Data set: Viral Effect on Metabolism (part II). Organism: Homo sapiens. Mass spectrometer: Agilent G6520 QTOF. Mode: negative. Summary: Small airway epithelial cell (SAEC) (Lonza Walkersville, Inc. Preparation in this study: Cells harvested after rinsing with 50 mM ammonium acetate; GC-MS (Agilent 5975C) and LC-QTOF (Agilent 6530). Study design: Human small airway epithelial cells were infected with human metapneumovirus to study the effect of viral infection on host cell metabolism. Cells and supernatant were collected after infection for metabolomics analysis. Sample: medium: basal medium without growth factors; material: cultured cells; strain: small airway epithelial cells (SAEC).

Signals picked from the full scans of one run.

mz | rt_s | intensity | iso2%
565.322 | 759 | 1.6e3 | -
419.243 | 759 | 1.6e3 | -
518.292 | 759 | 1.3e3 | -
539.313 | 759 | 1.3e3 | -
462.281 | 760 | 2.2e3 | -
377.192 | 760 | 1.4e3 | -
327.016 | 761 | 1.9e3 | -
619.337 | 761 | 1.3e3 | -
289.115 | 761 | 1.2e3 | -
498.266 | 761 | 1.2e3 | -
557.321 | 761 | 1.1e3 | -
317.096 | 762 | 1.7e3 | -
254.024 | 762 | 1.6e3 | -
499.279 | 762 | 1.4e3 | -
502.344 | 763 | 1.7e3 | -
287.228 | 763 | 1.6e3 | -
531.288 | 764 | 1.8e3 | -
563.354 | 764 | 1.7e3 | -
431.187 | 764 | 1.3e3 | -
593.329 | 764 | 1.3e3 | -
472.258 | 765 | 2.4e3 | -
471.264 | 765 | 2.2e3 | -
474.271 | 765 | 2.1e3 | -
450.311 | 765 | 2.0e3 | -
494.282 | 765 | 1.4e3 | -
504.286 | 765 | 1.4e3 | -
574.311 | 765 | 1.3e3 | -
527.279 | 765 | 1.1e3 | -
405.317 | 766 | 1.5e3 | -
115.077 | 766 | 1.4e3 | -
429.259 | 766 | 1.4e3 | -
477.322 | 767 | 1.8e3 | -
505.275 | 767 | 1.6e3 | -
321.205 | 767 | 1.4e3 | -
533.267 | 767 | 1.3e3 | -
180.993 | 768 | 2.0e3 | -
491.281 | 768 | 1.6e3 | -
500.265 | 768 | 1.4e3 | -
375.188 | 768 | 1.2e3 | -
287.045 | 768 | 1.2e3 | -
